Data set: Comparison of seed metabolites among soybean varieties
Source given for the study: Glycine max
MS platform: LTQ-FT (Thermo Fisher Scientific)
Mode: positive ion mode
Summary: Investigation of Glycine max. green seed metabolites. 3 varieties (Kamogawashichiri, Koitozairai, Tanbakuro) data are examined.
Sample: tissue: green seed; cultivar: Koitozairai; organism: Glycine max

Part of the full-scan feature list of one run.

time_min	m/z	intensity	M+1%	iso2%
36.56	715.478	2.3e3	-	-
36.56	376.019	2.1e3	36	-
36.56	609.267	2.1e3	-	-
36.56	603.365	1.4e3	-	-
36.56	449.239	1.3e3	-	-
36.56	1140.706	1.2e3	-	-
36.56	609.243	1.1e3	-	-
36.60	1494.510	1.4e3	-	-
36.64	1146.756	2.5e3	-	-
36.68	378.038	3.4e3	-	-
36.68	378.016	2.4e3	-	-
36.68	559.342	1.4e3	-	-
36.68	405.197	1.0e3	-	-
36.68	811.463	8.4e2	-	-
36.68	117.589	8.3e2	-	-
36.73	357.268	9.2e2	-	-
36.77	810.349	1.3e3	-	-
36.77	1132.706	1.3e3	-	-
36.77	810.394	1.3e3	-	-
36.81	381.036	1.8e3	-	-
36.81	620.393	1.6e3	-	-
36.81	1123.597	1.1e3	-	-
36.85	1119.692	2.9e3	-	-
36.85	377.041	2.2e3	-	-
36.85	188.017	1.1e3	-	-
36.85	745.486	9.7e2	-	-
36.89	714.483	3.8e3	-	-
36.89	811.920	2.8e3	-	-
36.89	726.508	2.7e3	-	-
36.89	1123.708	2.4e3	-	-
36.89	559.353	1.1e3	-	-
36.89	551.331	8.2e2	-	-
36.93	1118.861	1.2e3	-	-
36.93	377.045	1.1e3	-	-
36.93	811.376	9.7e2	-	-
36.93	745.542	8.2e2	-	-
36.97	469.354	3.7e3	-	-
36.97	810.962	1.6e3	-	-
36.97	304.634	1.6e3	-	-
36.97	1147.762	1.4e3	-	-
36.97	782.570	1.2e3	-	-
36.97	1123.509	1.2e3	-	-
37.01	1119.778	2.1e3	-	-
37.01	391.286	1.4e3	-	-
37.01	198.185	1.0e3	-	-
37.01	609.319	8.3e2	-	-
37.06	469.361	1.2e3	-	-
37.10	379.038	3.4e3	-	-
37.10	308.001	1.1e3	-	-
37.14	540.613	4.2e3	-	-
37.14	1139.743	1.4e3	-	-
37.18	810.851	1.5e3	-	-
37.18	376.010	9.6e2	-	-
37.18	1133.799	9.1e2	-	-
37.18	378.006	8.6e2	-	-
37.22	518.353	2.8e3	-	-
37.22	580.297	2.0e3	-	-
37.22	597.255	1.9e3	-	-
37.22	597.331	1.5e3	-	-
37.22	597.268	1.3e3	-	-
37.22	259.165	1.0e3	-	-
37.26	614.330	6.8e3	29	-
37.26	259.160	2.8e3	-	-
37.26	597.319	2.3e3	33	-
37.26	259.158	1.8e3	-	-
37.26	519.340	1.7e3	-	-
37.26	346.295	1.5e3	-	-
37.26	1121.732	1.3e3	-	-
37.26	1142.661	1.2e3	-	-
37.29	609.255	4.0e3	-	-
37.29	579.294	3.0e3	-	-
37.29	810.440	2.5e3	-	-
37.29	597.280	2.4e3	-	-
37.29	714.426	1.4e3	-	-
37.29	332.271	1.2e3	-	-
37.29	810.828	1.2e3	-	-
37.29	1132.792	9.6e2	-	-
37.29	610.247	9.5e2	-	-
37.37	835.534	1.5e3	-	-
37.42	391.284	2.3e3	-	-
37.42	609.269	2.1e3	-	-
37.42	810.393	1.5e3	-	-
37.42	715.460	1.4e3	-	-
37.42	715.442	1.3e3	-	-
37.42	1124.588	1.2e3	-	-
37.42	610.259	1.2e3	-	-
37.42	811.444	1.1e3	-	-
37.47	378.016	2.3e3	-	-
37.47	703.510	1.8e3	-	-
37.47	332.284	1.1e3	-	-
37.47	1103.753	9.6e2	-	-
37.51	376.053	1.4e3	-	-
37.51	1123.623	9.1e2	-	-
37.55	333.283	2.1e3	-	-
37.55	626.279	1.5e3	-	-
37.55	376.048	1.3e3	-	-
37.55	369.245	8.9e2	-	-
37.58	236.185	1.6e3	-	-
37.58	603.366	9.8e2	-	-
37.58	610.300	9.1e2	-	-
37.62	478.262	5.8e3	20	-
37.62	478.311	5.1e3	40	-
37.62	478.270	5.0e3	-	-
37.62	599.410	4.9e3	28	-
37.62	239.143	3.0e3	-	-
37.62	478.317	3.0e3	-	-
37.62	478.326	1.7e3	-	-
37.62	420.332	1.4e3	-	-
37.62	478.333	1.3e3	-	-
37.65	1140.618	1.5e3	-	-
37.65	810.894	1.4e3	-	-
37.65	188.017	1.3e3	-	-
37.65	376.312	1.1e3	-	-
37.69	376.296	1.1e3	-	-
37.69	625.290	9.5e2	-	-
37.69	745.524	9.3e2	-	-
37.73	378.039	3.3e3	-	-
37.73	787.605	1.5e3	-	-
37.77	551.855	1.8e3	-	-
37.81	714.439	2.7e3	-	-
37.81	198.185	1.2e3	-	-
37.81	308.001	1.0e3	-	-
37.85	236.184	2.9e3	-	-
37.85	610.260	1.4e3	-	-
37.85	709.446	1.2e3	-	-
37.85	369.246	1.1e3	-	-
37.85	859.534	9.5e2	-	-
37.89	1124.713	1.7e3	-	-
37.89	739.436	1.4e3	-	-
37.89	380.026	1.2e3	-	-
37.93	540.947	3.7e3	-	-
37.93	1139.699	2.3e3	-	-
37.93	1101.615	2.1e3	-	-
37.93	1123.509	1.4e3	-	-
37.93	728.524	1.2e3	-	-
37.93	357.245	1.1e3	-	-
37.93	1101.833	1.0e3	72	-
37.93	715.575	1.0e3	-	-
37.93	1140.745	9.4e2	-	-
37.93	739.569	8.9e2	-	-
37.97	714.457	2.7e3	-	-
37.97	714.483	2.7e3	-	-
37.97	376.019	2.1e3	-	-
37.97	810.395	2.0e3	-	-
37.97	1118.860	1.6e3	-	-
37.97	573.488	1.6e3	-	-
37.97	1139.563	1.2e3	-	-
37.97	685.449	1.2e3	-	-
37.97	738.415	9.5e2	-	-
38.01	609.267	2.0e3	-	-
38.05	1494.512	1.9e3	-	-
38.05	1123.557	1.1e3	-	-
38.08	519.337	1.7e3	-	-
38.08	609.242	1.4e3	-	-
38.08	559.353	9.7e2	-	-
38.12	518.306	4.9e3	35	-
38.12	518.344	4.6e3	-	-
38.12	379.039	4.2e3	-	-
38.12	518.298	2.8e3	-	-
38.12	259.160	2.2e3	-	-
38.12	376.048	2.0e3	-	-
38.12	259.158	1.9e3	-	-
38.12	377.033	9.4e2	-	-
38.12	625.250	9.2e2	-	-
38.16	1228.822	5.4e3	54	-
38.16	1118.777	3.5e3	-	-
38.16	378.015	2.5e3	-	-
38.16	266.169	2.1e3	-	-
38.16	1133.794	1.5e3	-	-
38.16	532.380	1.5e3	-	-
38.16	540.628	1.1e3	-	-
38.16	497.345	1.1e3	-	-
38.16	378.050	9.9e2	-	-
38.19	1252.823	5.0e3	101	-
38.19	248.652	3.3e3	-	-
38.19	248.656	3.1e3	-	-
38.19	1118.639	2.6e3	-	-
38.19	1046.589	2.5e3	-	-
38.19	574.358	2.4e3	-	-
38.19	257.659	2.2e3	-	-
38.19	257.657	1.5e3	-	-
38.19	257.660	1.5e3	-	-
38.19	537.305	1.3e3	-	-
38.19	810.852	1.1e3	-	-
38.23	515.312	4.4e3	-	-
38.23	532.367	4.1e3	-	-
38.23	378.039	3.3e3	-	-
38.23	1123.591	2.5e3	83	-
38.23	377.041	2.4e3	-	-
38.23	248.654	2.1e3	-	-
38.23	1067.572	1.5e3	-	-
38.23	739.488	1.4e3	-	-
38.23	1123.764	1.4e3	-	-
38.23	1140.705	1.2e3	-	-
38.27	1102.646	1.3e3	-	-
38.27	1119.603	1.3e3	-	-
38.27	1103.756	1.2e3	-	-
38.27	810.894	1.2e3	-	-
38.31	380.022	1.5e3	-	-
38.31	685.449	1.3e3	-	-
38.31	1133.709	1.0e3	-	-
38.35	597.304	2.8e3	-	-
38.35	266.233	1.9e3	-	-
38.35	478.283	1.9e3	-	-
38.35	376.018	1.9e3	-	-
38.35	249.206	1.5e3	-	-
38.35	376.049	1.5e3	-	-
38.35	449.256	1.1e3	-	-
38.39	478.303	2.9e3	-	-
38.39	478.277	2.8e3	-	-
38.39	559.352	9.7e2	-	-
38.39	1124.515	9.0e2	-	-
38.43	715.544	1.7e3	-	-
38.43	609.229	1.6e3	-	-
38.43	709.499	1.5e3	-	-
38.43	708.468	1.3e3	-	-
38.43	810.327	1.2e3	-	-
38.43	1139.567	1.1e3	-	-
38.43	376.053	1.1e3	-	-
38.46	449.266	4.5e3	-	-
38.46	1102.580	1.6e3	-	-
38.46	470.357	1.3e3	-	-
38.46	449.239	9.7e2	-	-
38.51	518.328	2.0e3	-	-
38.51	376.018	1.6e3	-	-
38.51	466.293	1.5e3	-	-
38.51	449.253	1.2e3	-	-
38.51	811.444	1.1e3	-	-
38.55	1010.503	5.5e3	54	-
38.55	738.585	9.3e2	-	-
38.59	738.546	3.3e3	-	-
38.59	714.528	2.3e3	-	-
38.59	609.243	1.3e3	-	-
38.59	1124.598	1.0e3	-	-
38.63	810.391	1.4e3	71	-
38.67	1118.857	1.5e3	-	-
38.71	559.342	9.7e2	-	-
38.71	378.051	9.1e2	-	-
38.71	1140.573	8.4e2	-	-
38.75	376.018	2.2e3	-	-
38.75	810.829	1.3e3	-	-
38.79	761.448	6.6e3	68	-
38.79	515.341	2.6e3	-	-
38.79	1119.695	2.5e3	-	-
38.79	739.475	2.3e3	-	-
38.79	743.437	2.1e3	-	-
38.79	1102.792	1.7e3	-	-
38.79	835.533	1.6e3	-	-
38.79	1132.793	1.2e3	-	-
38.79	1119.556	8.1e2	-	-
38.84	353.268	2.3e3	-	-
38.84	551.854	2.2e3	-	-
38.84	739.457	1.4e3	-	-
38.84	1123.762	1.1e3	-	-
38.88	377.041	2.3e3	-	-
38.88	376.019	2.1e3	-	-
38.88	714.540	2.1e3	-	-
38.88	1121.734	1.4e3	-	-
38.88	309.997	9.6e2	-	-
38.88	1104.698	9.4e2	-	-
38.88	761.414	8.2e2	-	-
38.92	738.530	5.0e3	-	-
38.92	378.039	3.3e3	-	-
38.92	1118.775	2.6e3	-	-
38.92	235.173	1.6e3	-	-
38.92	610.236	8.4e2	-	-
38.96	378.016	2.3e3	-	-
38.96	1140.617	1.4e3	-	-
38.96	810.851	1.3e3	-	-
38.96	369.250	8.5e2	-	-
39.00	1123.709	2.6e3	-	-
39.00	609.268	1.9e3	-	-
39.00	1104.706	1.8e3	-	-
39.00	715.531	1.8e3	-	-
39.00	810.461	1.6e3	-	-
39.00	745.525	1.5e3	-	-
39.00	1123.592	1.4e3	-	-
39.00	1132.654	1.2e3	-	-
39.00	1133.706	1.0e3	-	-
39.00	376.054	8.8e2	-	-
39.00	369.255	8.7e2	-	-
39.04	738.433	2.9e3	-	-
39.04	810.372	2.5e3	-	-
39.04	745.486	9.5e2	-	-
39.09	738.471	4.3e3	-	-
39.09	739.550	1.8e3	-	-
39.09	1494.513	1.7e3	-	-
39.09	1123.735	1.5e3	-	-
39.09	738.399	9.8e2	-	-
39.13	1119.634	1.4e3	-	-
39.13	357.246	1.1e3	-	-
39.13	738.417	1.0e3	-	-
39.13	810.327	8.5e2	-	-
39.13	625.291	8.3e2	-	-
39.17	810.394	1.3e3	-	-
39.17	198.185	1.1e3	-	-
39.17	726.534	1.1e3	-	-
39.21	714.424	9.5e2	-	-
39.21	685.500	9.2e2	-	-
39.21	1124.602	8.9e2	-	-
39.25	369.245	1.5e3	-	-
39.25	1140.746	1.4e3	-	-
39.25	714.565	1.0e3	-	-
39.29	738.453	3.0e3	-	-
39.29	249.206	1.5e3	-	-
39.29	599.410	1.3e3	-	-
39.29	715.442	1.2e3	-	-
39.29	559.342	1.1e3	-	-
39.33	1010.503	1.4e3	-	-
39.33	378.045	1.3e3	-	-
39.33	620.393	1.3e3	-	-
39.33	739.570	1.1e3	-	-
39.33	687.466	8.4e2	-	-
39.38	610.309	1.2e3	-	-
39.38	738.586	9.7e2	-	-
39.38	1124.513	8.3e2	-	-
39.42	188.018	9.2e2	-	-
39.46	739.532	2.3e3	-	-
39.46	1124.741	1.2e3	-	-
39.46	540.594	1.1e3	-	-
39.50	738.566	1.8e3	-	-
39.50	540.618	1.6e3	-	-
39.50	810.393	1.4e3	-	-
39.54	1124.711	1.9e3	-	-
39.58	626.279	1.7e3	-	-
39.58	1139.700	1.4e3	-	-
39.58	811.443	8.2e2	-	-
39.63	756.555	3.4e3	-	-
39.63	609.267	2.8e3	-	-
39.63	304.641	1.6e3	-	-
39.63	1132.833	1.3e3	-	-
39.63	603.366	1.3e3	-	-
39.63	1123.554	1.1e3	-	-
39.63	1119.555	1.0e3	-	-
39.63	1133.707	8.7e2	-	-
39.63	236.179	8.4e2	-	-
39.67	266.232	1.2e3	-	-
39.67	1102.644	1.2e3	-	-
39.67	1118.598	1.2e3	-	-
39.67	835.532	9.9e2	-	-
39.67	745.424	8.9e2	-	-
39.67	685.501	8.8e2	-	-
39.67	379.030	8.7e2	-	-
39.71	810.962	1.3e3	-	-
39.71	235.187	1.1e3	-	-
39.71	709.500	1.0e3	-	-
39.71	715.462	9.6e2	-	-
39.71	378.004	8.2e2	-	-
39.75	740.514	4.7e3	-	-
39.75	726.508	3.3e3	-	-
39.75	713.512	1.5e3	-	-
39.75	1139.562	1.1e3	-	-
39.79	811.919	2.7e3	-	-
39.79	810.349	1.3e3	-	-
39.79	405.197	9.4e2	-	-
39.84	810.327	1.2e3	-	-
39.84	1118.551	1.0e3	-	-
39.88	745.486	1.6e3	-	-
39.88	1101.827	1.2e3	-	-
39.88	685.466	8.5e2	-	-
39.92	540.947	3.6e3	-	-
39.92	703.510	2.6e3	-	-
39.92	377.043	2.1e3	-	-
39.96	376.051	9.0e2	-	-
39.96	1133.656	8.9e2	-	-
40.01	739.436	1.4e3	-	-
40.01	685.434	1.2e3	-	-
40.01	745.524	1.2e3	-	-
40.01	811.376	1.1e3	-	-
40.01	1102.536	9.3e2	-	-
40.01	625.249	8.3e2	-	-
40.05	266.232	1.5e3	-	-
40.05	1142.659	1.3e3	-	-
40.05	685.418	1.2e3	-	-
40.05	810.893	1.0e3	-	-
40.09	715.443	1.1e3	-	-
40.14	860.538	2.3e3	-	-
40.14	1123.766	1.1e3	-	-
40.14	1119.630	1.0e3	-	-
40.18	609.267	2.3e3	-	-
40.18	376.019	2.3e3	-	-
40.18	378.016	2.2e3	-	-
40.18	559.342	1.2e3	-	-
40.18	810.395	1.2e3	-	-
40.18	738.417	8.4e2	-	-
40.22	1147.759	1.3e3	-	-
40.22	757.558	1.2e3	-	-
40.22	382.029	1.1e3	-	-
40.22	782.571	1.1e3	-	-
40.22	1119.601	1.1e3	-	-
40.22	1120.822	9.6e2	-	-
40.22	1118.596	9.1e2	-	-
40.22	376.054	8.6e2	-	-
40.22	405.197	8.4e2	-	-
40.26	1132.791	1.4e3	-	-
40.26	626.280	1.4e3	-	-
40.26	309.998	1.1e3	-	-
40.26	810.829	1.0e3	-	-
40.26	745.541	9.1e2	-	-
40.26	540.958	8.6e2	-	-
